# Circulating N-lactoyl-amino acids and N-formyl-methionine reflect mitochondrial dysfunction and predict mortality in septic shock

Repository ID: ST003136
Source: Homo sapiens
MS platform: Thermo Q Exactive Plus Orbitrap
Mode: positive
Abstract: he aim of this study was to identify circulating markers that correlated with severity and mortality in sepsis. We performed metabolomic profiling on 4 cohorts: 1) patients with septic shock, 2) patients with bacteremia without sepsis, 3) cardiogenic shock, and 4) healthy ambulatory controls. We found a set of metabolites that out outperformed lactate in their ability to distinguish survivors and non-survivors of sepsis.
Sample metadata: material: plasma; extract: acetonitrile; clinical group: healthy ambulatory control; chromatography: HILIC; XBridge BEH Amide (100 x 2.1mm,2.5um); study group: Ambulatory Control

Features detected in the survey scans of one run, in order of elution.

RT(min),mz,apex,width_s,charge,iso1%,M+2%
8.19,293.218,8.5e4,14,-,-,-
8.19,134.094,8.2e4,30,-,-,-
8.19,375.138,8.2e4,12,-,-,-
8.19,175.153,7.2e4,20,-,-,-
8.19,279.203,5.0e4,14,-,-,-
8.19,315.200,5.0e4,15,-,-,-
8.19,111.092,4.9e4,30,-,-,-
8.19,499.132,4.9e4,19,-,-,-
8.19,513.235,4.6e4,15,-,-,-
8.19,94.065,4.5e4,16,-,-,-
8.19,323.166,4.1e4,11,-,-,-
8.19,430.994,3.5e4,19,-,-,-
8.19,143.118,3.5e4,24,-,-,-
8.21,98.060,1.1e5,57,-,-,-
8.21,527.251,1.1e5,11,1,29,-
8.23,129.102,7.3e5,10,1,9,-
8.23,117.074,5.9e5,22,-,-,-
8.23,185.069,2.2e5,15,-,-,-
8.23,192.080,1.6e5,16,-,-,-
8.23,112.076,1.0e5,22,-,-,-
8.23,190.157,4.9e4,10,-,-,-
8.23,638.220,4.9e4,10,-,-,-
8.23,144.138,4.2e4,12,-,-,-
8.23,457.140,4.0e4,15,-,-,-
8.23,206.067,3.4e4,517,-,-,-
8.23,246.156,3.3e4,7,-,-,-
8.25,127.098,9.0e5,10,-,-,-
8.25,357.249,2.9e5,11,1,18,-
8.25,311.035,1.8e5,21,-,-,-
8.25,260.197,1.4e5,10,-,-,-
8.25,144.982,1.1e5,305,-,-,-
8.25,175.194,1.0e5,6,-,-,-
8.25,514.096,9.9e4,29,-,-,-
8.25,130.082,9.3e4,14,-,-,-
8.25,536.078,7.4e4,23,-,-,-
8.25,116.066,6.8e4,19,-,-,-
8.25,479.123,6.7e4,16,-,-,-
8.25,327.008,6.3e4,33,-,-,-
8.25,142.086,4.4e4,19,-,-,-
8.25,399.156,3.7e4,16,-,-,-
